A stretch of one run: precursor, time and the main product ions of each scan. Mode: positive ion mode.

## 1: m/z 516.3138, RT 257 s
121.104 55
126.025 999
133.104 61
135.120 42
136.079 71
145.104 69
147.120 107
149.135 51
159.120 217
161.136 188
163.115 46
173.136 99
175.115 58
175.152 65
177.131 76
185.136 72
199.151 102
208.066 142
213.166 91
223.150 45
227.145 50
227.182 42
241.160 43
300.129 49
309.260 56
314.144 50
319.244 167
320.248 52
337.255 495
338.258 135
355.266 288
356.267 86
462.268 375
463.272 113
480.279 219
481.283 83

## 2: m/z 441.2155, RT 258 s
117.037 45
145.032 335
149.063 42
177.058 999
178.061 112
265.157 88

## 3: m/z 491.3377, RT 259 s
72.084 85
85.034 52
86.101 908
87.104 73
116.074 211
120.084 849
121.088 71
125.003 57
130.070 61
136.077 45
149.098 45
159.095 57
159.116 50
166.089 290
180.107 52
184.076 999
185.168 951
186.170 159
199.183 232
200.190 47
202.108 89
213.163 774
214.166 63
219.153 50
227.177 81
229.157 57
233.168 188
261.161 105
263.139 90
275.202 62
279.173 460
293.215 101
345.147 94
371.121 73
478.297 46
491.336 97

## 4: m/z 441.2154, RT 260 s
117.036 45
145.031 368
149.062 41
177.057 999
178.061 108
265.156 77

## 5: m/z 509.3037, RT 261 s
85.032 225
126.025 399
144.105 134
162.114 47
177.168 103
180.104 45
195.177 113
223.172 46
240.197 45
241.183 60
259.193 304
260.196 63
297.208 177
325.204 72
330.174 172
331.179 50
343.212 47
348.187 71
383.292 179
384.276 999
385.142 57
385.280 236
386.284 42

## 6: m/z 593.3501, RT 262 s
343.167 999
344.173 735
345.177 148
466.234 57
467.241 58
468.250 160
469.256 127
591.318 184

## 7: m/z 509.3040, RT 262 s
85.032 211
86.101 94
120.083 78
121.104 63
126.025 528
128.074 59
130.089 58
144.104 162
156.080 52
162.116 75
177.166 72
180.104 114
183.188 69
195.175 119
199.185 57
223.170 51
241.182 71
255.173 135
259.192 301
260.195 63
297.206 150
325.198 93
330.175 192
337.177 68
343.212 50
348.185 117
379.221 66
383.291 258
384.276 999
385.137 94
385.278 305
386.282 58
471.287 66
489.296 82
507.277 57
507.310 49

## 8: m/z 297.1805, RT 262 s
70.070 75
83.090 188
95.090 79
96.086 177
105.075 81
110.064 387
120.086 92
121.094 88
124.079 555
125.084 426
126.094 173
136.078 272
143.086 82
164.075 348
180.103 170
187.111 78
197.111 76
211.127 370
212.132 258
225.140 289
226.147 204
239.152 86
265.138 85
269.134 222
270.132 229
271.148 264
282.135 79
283.148 180
284.152 103
285.160 999
286.166 250

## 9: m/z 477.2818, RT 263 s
86.101 65
116.072 113
120.083 134
126.025 58
132.104 45
136.082 47
156.081 47
159.092 44
159.121 42
183.096 63
187.147 104
215.141 41
229.126 43
351.189 48
369.198 46
405.248 999
406.252 212
462.274 48

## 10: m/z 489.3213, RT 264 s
86.100 285
116.074 256
120.084 499
121.087 45
229.157 190
233.167 999
234.170 169
261.162 493
262.165 94

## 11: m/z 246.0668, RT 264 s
129.075 45
145.067 73
156.084 42
160.078 61
166.068 42
172.079 52
173.086 111
176.058 77
182.063 158
184.079 147
194.064 66
198.057 44
201.039 56
204.050 213
212.073 287
213.081 126
228.050 999
229.051 108
231.038 56

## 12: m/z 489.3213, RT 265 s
86.100 373
116.074 293
120.084 617
121.087 54
229.157 169
233.167 999
234.170 175
261.162 432
262.165 84

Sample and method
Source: Mus musculus
Mass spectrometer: impact
Preparation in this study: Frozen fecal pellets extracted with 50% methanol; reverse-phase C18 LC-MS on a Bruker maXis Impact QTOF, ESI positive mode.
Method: LC-MS C18 positive ESI, maXis Impact
Time: day 64 post-infection
Health: healthy
Infection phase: post
Material: feces
Extract: 50% methanol
Treatment: uninfected control
Latitude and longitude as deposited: 32.84 N, 117.26 W
Repository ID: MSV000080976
